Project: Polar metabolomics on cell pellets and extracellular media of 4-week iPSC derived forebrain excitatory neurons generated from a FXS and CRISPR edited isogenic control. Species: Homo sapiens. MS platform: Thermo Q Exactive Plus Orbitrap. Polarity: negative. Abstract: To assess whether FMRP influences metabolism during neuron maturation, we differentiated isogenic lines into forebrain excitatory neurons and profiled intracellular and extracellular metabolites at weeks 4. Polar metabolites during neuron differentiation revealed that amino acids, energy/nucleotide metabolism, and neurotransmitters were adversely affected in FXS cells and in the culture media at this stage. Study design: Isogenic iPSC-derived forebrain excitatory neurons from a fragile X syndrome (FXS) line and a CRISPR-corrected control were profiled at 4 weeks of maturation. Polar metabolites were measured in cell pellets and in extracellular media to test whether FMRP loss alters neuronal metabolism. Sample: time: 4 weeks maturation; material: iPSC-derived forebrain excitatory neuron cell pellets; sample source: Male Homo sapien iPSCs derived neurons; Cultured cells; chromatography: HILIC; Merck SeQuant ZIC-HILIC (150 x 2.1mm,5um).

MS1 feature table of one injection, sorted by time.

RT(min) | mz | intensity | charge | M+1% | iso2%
12.03 | 210.078 | 1.1e5 | - | - | -
12.03 | 190.073 | 1.1e5 | - | - | -
12.03 | 152.046 | 1.0e5 | - | - | -
12.03 | 158.046 | 1.0e5 | - | - | -
12.03 | 228.089 | 1.0e5 | - | - | -
12.03 | 184.062 | 1.0e5 | - | - | -
12.03 | 214.073 | 9.6e4 | - | - | -
12.05 | 128.034 | 5.7e5 | - | - | -
12.05 | 143.107 | 3.9e5 | - | - | -
12.10 | 154.946 | 3.3e5 | - | - | -
12.10 | 154.069 | 1.1e5 | - | - | -
12.17 | 131.035 | 3.0e5 | - | - | -
12.17 | 176.082 | 1.0e5 | - | - | -
12.19 | 173.957 | 1.1e5 | - | - | -
12.24 | 76.969 | 4.8e5 | - | - | -
12.27 | 98.023 | 5.4e5 | - | - | -
12.27 | 323.146 | 1.2e5 | - | - | -
12.29 | 136.051 | 5.8e5 | - | - | -
12.29 | 92.024 | 5.5e5 | - | - | -
12.29 | 107.024 | 3.6e5 | - | - | -
12.29 | 108.019 | 3.5e5 | - | - | -
12.29 | 125.035 | 2.7e5 | - | - | -
12.29 | 93.008 | 2.7e5 | - | - | -
12.29 | 165.018 | 1.6e5 | - | - | -
12.29 | 114.018 | 1.5e5 | - | - | -
12.29 | 123.019 | 1.3e5 | - | - | -
12.29 | 108.038 | 1.1e5 | - | - | -
12.29 | 134.071 | 1.1e5 | - | - | -
12.29 | 225.089 | 9.6e4 | - | - | -
12.29 | 159.030 | 9.6e4 | - | - | -
12.31 | 101.023 | 6.1e5 | - | - | -
12.31 | 209.009 | 2.7e5 | - | - | -
12.39 | 131.035 | 2.6e5 | - | - | -
12.41 | 128.034 | 6.2e5 | - | - | -
12.42 | 364.027 | 1.8e5 | 1 | 16 | -
12.42 | 424.037 | 1.0e5 | - | - | -
12.42 | 685.098 | 9.7e4 | - | - | -
12.44 | 216.051 | 4.3e5 | 1 | 7 | -
12.44 | 111.008 | 3.3e5 | - | - | -
12.44 | 663.116 | 2.3e5 | 1 | 25 | 6
12.44 | 159.527 | 2.1e5 | - | - | -
12.44 | 196.061 | 1.8e5 | - | - | -
12.44 | 447.943 | 1.1e5 | 1 | 20 | 40
12.44 | 419.988 | 1.1e5 | 1 | 30 | -
12.46 | 284.041 | 2.0e5 | 1 | 13 | -
12.48 | 440.022 | 1.7e5 | - | - | -
12.51 | 462.004 | 1.2e5 | - | - | -
12.53 | 91.029 | 7.9e5 | 1 | 5 | -
12.53 | 131.035 | 6.0e5 | - | - | -
12.53 | 148.051 | 5.0e5 | - | - | -
12.53 | 122.035 | 4.7e5 | - | - | -
12.53 | 134.035 | 4.1e5 | - | - | -
12.53 | 157.051 | 4.0e5 | - | - | -
12.53 | 130.040 | 3.9e5 | - | - | -
12.53 | 121.051 | 3.8e5 | - | - | -
12.53 | 133.051 | 3.7e5 | - | - | -
12.53 | 171.067 | 3.1e5 | - | - | -
12.53 | 159.067 | 2.9e5 | - | - | -
12.53 | 175.062 | 2.7e5 | - | - | -
12.53 | 107.024 | 2.6e5 | - | - | -
12.53 | 90.008 | 2.5e5 | - | - | -
12.53 | 186.078 | 2.5e5 | - | - | -
12.53 | 162.066 | 2.2e5 | - | - | -
12.53 | 189.078 | 2.2e5 | - | - | -
12.53 | 202.073 | 1.9e5 | - | - | -
12.53 | 187.062 | 1.9e5 | - | - | -
12.53 | 144.056 | 1.8e5 | - | - | -
12.53 | 149.046 | 1.8e5 | - | - | -
12.53 | 119.024 | 1.7e5 | - | - | -
12.53 | 172.061 | 1.7e5 | - | - | -
12.53 | 173.046 | 1.7e5 | - | - | -
12.53 | 160.051 | 1.7e5 | - | - | -
12.53 | 198.078 | 1.6e5 | - | - | -
12.53 | 146.071 | 1.6e5 | - | - | -
12.53 | 177.077 | 1.5e5 | - | - | -
12.53 | 146.035 | 1.4e5 | - | - | -
12.53 | 116.024 | 1.3e5 | - | - | -
12.53 | 133.040 | 1.3e5 | - | - | -
12.53 | 201.078 | 1.3e5 | - | - | -
12.53 | 216.089 | 1.3e5 | - | - | -
12.53 | 164.046 | 1.2e5 | - | - | -
12.53 | 190.073 | 1.2e5 | - | - | -
12.53 | 184.062 | 1.2e5 | - | - | -
12.53 | 214.073 | 1.1e5 | - | - | -
12.53 | 158.046 | 1.1e5 | - | - | -
12.53 | 210.078 | 1.1e5 | - | - | -
12.53 | 114.018 | 1.0e5 | - | - | -
12.53 | 228.089 | 1.0e5 | - | - | -
12.53 | 183.067 | 1.0e5 | - | - | -
12.53 | 225.089 | 9.6e4 | - | - | -
12.53 | 120.019 | 9.6e4 | - | - | -
12.56 | 121.028 | 4.1e5 | - | - | -
12.56 | 272.884 | 1.0e5 | - | - | -
12.58 | 101.023 | 5.3e5 | - | - | -
12.60 | 131.035 | 3.2e5 | - | - | -
12.60 | 319.064 | 2.0e5 | - | - | -
12.60 | 118.050 | 2.0e5 | - | - | -
12.60 | 195.905 | 1.2e5 | - | - | -
12.60 | 151.117 | 1.2e5 | - | - | -
12.63 | 313.186 | 1.9e5 | 1 | 15 | -
12.63 | 265.057 | 1.5e5 | - | - | -
12.63 | 185.090 | 1.1e5 | - | - | -
12.75 | 76.969 | 5.1e5 | - | - | -
12.82 | 136.051 | 2.6e5 | - | - | -
12.85 | 131.035 | 2.5e5 | - | - | -
12.85 | 212.075 | 1.2e5 | - | - | -
12.92 | 136.051 | 2.9e5 | - | - | -
12.94 | 174.954 | 1.3e5 | - | - | -
12.99 | 232.925 | 2.1e5 | - | - | -
12.99 | 173.957 | 1.9e5 | - | - | -
13.02 | 131.082 | 7.6e5 | 1 | 7 | -
13.02 | 154.061 | 6.4e5 | - | - | -
13.02 | 154.946 | 5.5e5 | - | - | -
13.02 | 179.124 | 4.4e5 | - | - | -
13.02 | 293.064 | 1.6e5 | 1 | 4 | -
13.02 | 185.154 | 1.3e5 | - | - | -
13.02 | 369.198 | 1.2e5 | - | - | -
13.02 | 235.079 | 1.5e5 | 1 | 2 | -
13.04 | 195.086 | 3.4e5 | - | - | -
13.04 | 178.059 | 1.2e5 | - | - | -
13.06 | 101.023 | 5.9e5 | - | - | -
13.09 | 163.062 | 7.8e5 | - | - | -
13.09 | 157.051 | 6.7e5 | - | - | -
13.09 | 107.024 | 6.2e5 | - | - | -
13.09 | 133.051 | 6.0e5 | - | - | -
13.09 | 159.067 | 5.5e5 | - | - | -
13.09 | 175.062 | 5.5e5 | - | - | -
13.09 | 108.019 | 5.0e5 | - | - | -
13.09 | 93.008 | 4.4e5 | - | - | -
13.09 | 147.067 | 4.3e5 | - | - | -
13.09 | 186.078 | 4.1e5 | - | - | -
13.09 | 187.062 | 4.1e5 | - | - | -
13.09 | 149.046 | 4.0e5 | - | - | -
13.09 | 189.078 | 3.7e5 | - | - | -
13.09 | 173.046 | 3.4e5 | - | - | -
13.09 | 177.077 | 3.3e5 | - | - | -
13.09 | 125.035 | 3.3e5 | - | - | -
13.09 | 160.051 | 3.1e5 | - | - | -
13.09 | 146.035 | 3.0e5 | - | - | -
13.09 | 202.073 | 3.0e5 | - | - | -
13.09 | 138.066 | 3.0e5 | - | - | -
13.09 | 119.024 | 2.9e5 | - | - | -
13.09 | 116.024 | 2.8e5 | - | - | -
13.09 | 164.046 | 2.5e5 | - | - | -
13.09 | 198.078 | 2.5e5 | - | - | -
13.09 | 216.089 | 2.4e5 | - | - | -
13.09 | 152.046 | 2.4e5 | - | - | -
13.09 | 133.040 | 2.3e5 | - | - | -
13.09 | 201.078 | 2.2e5 | - | - | -
13.09 | 138.030 | 2.2e5 | - | - | -
13.09 | 158.046 | 2.1e5 | - | - | -
13.09 | 214.073 | 2.0e5 | - | - | -
13.09 | 150.030 | 2.0e5 | - | - | -
13.09 | 140.046 | 2.0e5 | - | - | -
13.09 | 190.073 | 2.0e5 | - | - | -
13.09 | 184.062 | 1.9e5 | - | - | -
13.09 | 174.067 | 1.9e5 | - | - | -
13.09 | 188.057 | 1.9e5 | - | - | -
13.09 | 135.030 | 1.8e5 | - | - | -
13.09 | 134.071 | 1.7e5 | - | - | -
13.09 | 120.019 | 1.7e5 | - | - | -
13.09 | 205.073 | 1.6e5 | - | - | -
13.09 | 213.089 | 1.6e5 | - | - | -
13.09 | 165.077 | 1.5e5 | - | - | -
13.09 | 158.035 | 1.5e5 | - | - | -
13.09 | 200.057 | 1.5e5 | - | - | -
13.09 | 228.089 | 1.4e5 | - | - | -
13.09 | 200.094 | 1.4e5 | - | - | -
13.09 | 176.046 | 1.4e5 | - | - | -
13.09 | 162.030 | 1.4e5 | - | - | -
13.09 | 137.046 | 1.4e5 | - | - | -
13.09 | 183.067 | 1.3e5 | - | - | -
13.09 | 135.067 | 1.2e5 | - | - | -
13.09 | 225.089 | 1.2e5 | - | - | -
13.09 | 174.078 | 1.2e5 | - | - | -
13.09 | 149.035 | 1.2e5 | - | - | -
13.09 | 199.062 | 1.2e5 | - | - | -
13.09 | 176.057 | 1.1e5 | - | - | -
13.09 | 226.073 | 1.1e5 | - | - | -
13.09 | 180.077 | 1.1e5 | - | - | -
13.09 | 191.093 | 1.1e5 | - | - | -
13.09 | 151.062 | 1.0e5 | - | - | -
13.09 | 241.084 | 1.0e5 | - | - | -
13.09 | 213.186 | 1.0e5 | - | - | -
13.09 | 217.073 | 1.0e5 | - | - | -
13.09 | 185.046 | 1.0e5 | - | - | -
13.09 | 229.084 | 9.8e4 | - | - | -
13.09 | 218.068 | 9.7e4 | - | - | -
13.09 | 158.071 | 9.6e4 | - | - | -
13.09 | 169.051 | 9.6e4 | - | - | -
13.19 | 117.928 | 9.9e4 | - | - | -
13.31 | 128.932 | 1.6e5 | - | - | -
13.33 | 121.028 | 4.5e5 | - | - | -
13.35 | 230.105 | 3.7e5 | - | - | -
13.35 | 232.084 | 3.4e5 | 1 | 4 | -
13.35 | 255.100 | 3.3e5 | - | - | -
13.35 | 239.105 | 2.7e5 | - | - | -
13.35 | 253.084 | 2.5e5 | - | - | -
13.35 | 223.074 | 2.0e5 | - | - | -
13.35 | 112.936 | 1.8e5 | - | - | -
13.35 | 229.073 | 1.7e5 | - | - | -
13.35 | 256.084 | 1.7e5 | - | - | -
13.35 | 222.078 | 1.6e5 | - | - | -
13.35 | 254.105 | 1.5e5 | - | - | -
13.35 | 221.068 | 1.5e5 | - | - | -
13.35 | 231.100 | 1.4e5 | - | - | -
13.35 | 257.080 | 1.4e5 | - | - | -
13.35 | 280.096 | 1.4e5 | - | - | -
13.35 | 281.116 | 1.3e5 | - | - | -
13.35 | 238.085 | 1.2e5 | - | - | -
13.35 | 265.085 | 1.2e5 | - | - | -
13.35 | 253.121 | 1.1e5 | - | - | -
13.35 | 228.053 | 1.1e5 | - | - | -
13.35 | 243.089 | 1.1e5 | - | - | -
13.35 | 298.106 | 1.0e5 | - | - | -
13.36 | 260.116 | 9.8e4 | - | - | -
13.38 | 166.061 | 7.9e5 | - | - | -
13.38 | 150.030 | 7.5e5 | - | - | -
13.38 | 178.062 | 7.5e5 | - | - | -
13.38 | 190.073 | 7.4e5 | - | - | -
13.38 | 120.019 | 6.9e5 | - | - | -
13.38 | 158.046 | 6.8e5 | - | - | -
13.38 | 147.030 | 6.6e5 | - | - | -
13.38 | 184.062 | 6.5e5 | - | - | -
13.38 | 135.055 | 6.4e5 | - | - | -
13.38 | 174.066 | 6.4e5 | - | - | -
13.38 | 108.055 | 6.0e5 | - | - | -
13.38 | 205.073 | 5.8e5 | - | - | -
13.38 | 134.071 | 5.8e5 | - | - | -
13.38 | 158.035 | 5.5e5 | - | - | -
13.38 | 89.013 | 5.5e5 | - | - | -
13.38 | 183.067 | 5.2e5 | - | - | -
13.38 | 132.019 | 5.0e5 | - | - | -
13.38 | 159.030 | 4.9e5 | - | - | -
13.38 | 196.062 | 4.8e5 | - | - | -
13.38 | 135.019 | 4.6e5 | - | - | -
13.38 | 156.056 | 4.5e5 | - | - | -
13.38 | 172.051 | 4.3e5 | - | - | -
13.38 | 118.004 | 4.3e5 | - | - | -
13.38 | 169.051 | 4.3e5 | - | - | -
13.38 | 119.060 | 4.2e5 | - | - | -
13.38 | 133.059 | 4.2e5 | - | - | -
13.38 | 143.035 | 4.0e5 | - | - | -
13.38 | 158.071 | 4.0e5 | - | - | -
13.38 | 155.035 | 4.0e5 | - | - | -
13.38 | 177.041 | 3.9e5 | - | - | -
13.38 | 211.073 | 3.8e5 | - | - | -
13.38 | 190.062 | 3.8e5 | - | - | -
13.38 | 142.040 | 3.8e5 | - | - | -
13.38 | 149.035 | 3.7e5 | - | - | -
13.38 | 147.055 | 3.6e5 | - | - | -
13.38 | 164.082 | 3.6e5 | - | - | -
13.38 | 146.054 | 3.5e5 | - | - | -
13.38 | 219.088 | 3.3e5 | - | - | -
13.38 | 176.082 | 3.2e5 | - | - | -
13.38 | 115.029 | 3.2e5 | - | - | -
13.38 | 182.047 | 3.1e5 | - | - | -
13.38 | 218.068 | 3.0e5 | - | - | -
13.38 | 170.046 | 3.0e5 | - | - | -
13.38 | 117.045 | 2.8e5 | - | - | -
13.38 | 144.019 | 2.7e5 | - | - | -
13.38 | 188.094 | 2.7e5 | - | - | -
13.38 | 192.077 | 2.6e5 | - | - | -
13.38 | 174.041 | 2.3e5 | - | - | -
13.38 | 168.041 | 2.2e5 | - | - | -
13.38 | 163.050 | 2.1e5 | - | - | -
13.38 | 146.046 | 2.1e5 | - | - | -
13.38 | 141.020 | 2.1e5 | - | - | -
13.38 | 153.066 | 1.9e5 | - | - | -
13.38 | 215.057 | 1.7e5 | - | - | -
13.38 | 181.051 | 1.6e5 | - | - | -
13.38 | 192.088 | 1.5e5 | - | - | -
13.38 | 165.066 | 1.4e5 | - | - | -
13.38 | 139.061 | 1.1e5 | - | - | -
13.40 | 139.050 | 7.0e5 | - | - | -
13.40 | 138.030 | 7.0e5 | - | - | -
13.40 | 113.034 | 6.8e5 | - | - | -
13.40 | 135.030 | 6.7e5 | - | - | -
13.40 | 210.078 | 6.6e5 | - | - | -
13.40 | 76.987 | 6.5e5 | - | - | -
13.40 | 228.089 | 6.3e5 | - | - | -
13.40 | 160.062 | 6.3e5 | - | - | -
13.40 | 193.072 | 5.7e5 | - | - | -
13.40 | 200.094 | 5.5e5 | - | - | -
13.40 | 110.024 | 5.4e5 | - | - | -
13.40 | 151.062 | 5.3e5 | - | - | -
13.40 | 96.055 | 5.2e5 | - | - | -
13.40 | 137.046 | 5.0e5 | - | - | -
13.40 | 104.024 | 5.0e5 | - | - | -
13.40 | 135.067 | 4.9e5 | - | - | -
13.40 | 225.089 | 4.8e5 | 1 | 5 | 22
13.40 | 76.003 | 4.6e5 | - | - | -
13.40 | 191.093 | 4.4e5 | - | - | -
13.40 | 162.078 | 4.4e5 | - | - | -
13.40 | 241.084 | 3.8e5 | 1 | 6 | -
13.40 | 79.029 | 3.8e5 | - | - | -
13.40 | 98.035 | 3.7e5 | - | - | -
13.40 | 165.077 | 3.7e5 | - | - | -
13.40 | 229.084 | 3.4e5 | 1 | 4 | -
13.40 | 243.100 | 3.3e5 | 1 | 6 | -
13.40 | 165.041 | 3.2e5 | - | - | -
13.40 | 84.019 | 3.2e5 | - | - | -
13.40 | 207.088 | 3.2e5 | - | - | -
13.40 | 94.040 | 3.1e5 | - | - | -
13.40 | 240.089 | 3.1e5 | 1 | 5 | 7
13.40 | 97.003 | 2.9e5 | - | - | -
13.40 | 246.100 | 2.9e5 | - | - | -
13.40 | 194.056 | 2.8e5 | - | - | -
13.40 | 167.057 | 2.7e5 | - | - | -
13.40 | 220.084 | 2.7e5 | - | - | -
13.40 | 244.084 | 2.7e5 | 1 | 6 | -
13.40 | 201.089 | 2.6e5 | - | - | -
13.40 | 237.089 | 2.5e5 | 1 | 8 | 8
13.40 | 187.073 | 2.3e5 | - | - | -
13.40 | 93.044 | 2.3e5 | - | - | -
13.40 | 267.100 | 2.3e5 | 1 | 7 | -
13.40 | 139.014 | 2.3e5 | - | - | -
13.40 | 227.069 | 2.3e5 | - | - | -
13.40 | 224.094 | 2.3e5 | 1 | 6 | 10
13.40 | 231.089 | 2.2e5 | - | - | -
13.40 | 215.068 | 2.1e5 | - | - | -
13.40 | 137.071 | 2.0e5 | - | - | -
13.40 | 164.057 | 2.0e5 | - | - | -
13.40 | 269.116 | 2.0e5 | 1 | 7 | -
13.40 | 257.116 | 1.9e5 | - | - | -
13.40 | 227.105 | 1.9e5 | - | - | -
13.40 | 126.019 | 1.8e5 | - | - | -
13.40 | 168.077 | 1.8e5 | - | - | -
13.40 | 152.082 | 1.7e5 | - | - | -
13.40 | 258.100 | 1.7e5 | - | - | -
13.40 | 129.029 | 1.7e5 | - | - | -
13.40 | 245.079 | 1.7e5 | - | - | -
13.40 | 188.065 | 1.7e5 | - | - | -
13.40 | 251.105 | 1.7e5 | 1 | 10 | -
13.40 | 282.111 | 1.6e5 | - | - | -
13.40 | 234.100 | 1.6e5 | - | - | -
13.40 | 187.098 | 1.6e5 | - | - | -
13.40 | 242.068 | 1.5e5 | - | - | -
13.40 | 259.095 | 1.5e5 | - | - | -
13.40 | 239.069 | 1.5e5 | - | - | -
13.40 | 273.111 | 1.5e5 | - | - | -
13.40 | 72.992 | 1.4e5 | - | - | -
13.40 | 173.057 | 1.4e5 | - | - | -
13.40 | 268.096 | 1.3e5 | - | - | -
13.40 | 126.066 | 1.3e5 | - | - | -
13.40 | 195.051 | 1.3e5 | - | - | -
13.40 | 238.074 | 1.3e5 | 1 | 11 | -
13.40 | 244.120 | 1.2e5 | - | - | -
13.40 | 294.112 | 1.2e5 | - | - | -
13.40 | 266.116 | 1.2e5 | - | - | -
13.40 | 247.095 | 1.2e5 | - | - | -
13.40 | 248.079 | 1.1e5 | - | - | -
13.40 | 226.110 | 1.1e5 | - | - | -
13.40 | 233.068 | 1.1e5 | - | - | -
13.40 | 252.089 | 1.1e5 | 1 | 16 | 14
13.40 | 279.100 | 1.1e5 | - | - | -
13.40 | 285.111 | 1.1e5 | - | - | -
13.40 | 269.080 | 1.0e5 | - | - | -
13.40 | 233.104 | 1.0e5 | - | - | -
13.40 | 240.100 | 1.0e5 | - | - | -
13.40 | 241.121 | 9.9e4 | - | - | -
13.40 | 286.106 | 9.7e4 | - | - | -
13.40 | 270.100 | 9.6e4 | - | - | -
13.40 | 274.095 | 9.5e4 | - | - | -
13.40 | 256.095 | 9.5e4 | - | - | -
13.50 | 158.943 | 1.6e5 | - | - | -
13.50 | 119.035 | 1.3e5 | - | - | -
13.50 | 131.090 | 1.1e5 | - | - | -
13.50 | 115.058 | 1.0e5 | - | - | -
13.50 | 213.186 | 9.9e4 | - | - | -
13.50 | 117.055 | 9.7e4 | - | - | -
13.50 | 249.090 | 1.1e5 | - | - | -
13.52 | 117.020 | 4.1e5 | - | - | -
13.52 | 195.905 | 1.1e5 | - | - | -
13.52 | 119.043 | 1.1e5 | - | - | -
13.52 | 179.093 | 9.7e4 | - | - | -
13.52 | 136.039 | 9.6e4 | - | - | -
13.60 | 203.093 | 4.2e5 | - | - | -
13.60 | 242.105 | 3.0e5 | - | - | -
13.60 | 230.068 | 2.8e5 | - | - | -
13.60 | 119.035 | 2.0e5 | - | - | -
13.60 | 227.105 | 2.0e5 | - | - | -
13.60 | 186.067 | 1.9e5 | - | - | -
13.60 | 216.052 | 1.6e5 | - | - | -
13.60 | 217.084 | 1.4e5 | - | - | -
13.60 | 270.111 | 1.3e5 | - | - | -
13.60 | 296.127 | 1.1e5 | - | - | -
13.60 | 224.058 | 1.1e5 | - | - | -
13.60 | 198.042 | 1.0e5 | - | - | -
13.60 | 196.072 | 9.6e4 | - | - | -
13.60 | 239.105 | 2.4e5 | - | - | -
13.60 | 220.084 | 2.3e5 | - | - | -
13.62 | 198.078 | 7.9e5 | - | - | -
13.62 | 216.089 | 7.4e5 | - | - | -
13.62 | 201.078 | 6.4e5 | - | - | -
13.62 | 214.073 | 6.4e5 | - | - | -
13.62 | 191.057 | 6.0e5 | - | - | -
13.62 | 188.057 | 5.8e5 | - | - | -
13.62 | 117.020 | 5.6e5 | - | - | -
13.62 | 213.089 | 5.1e5 | - | - | -
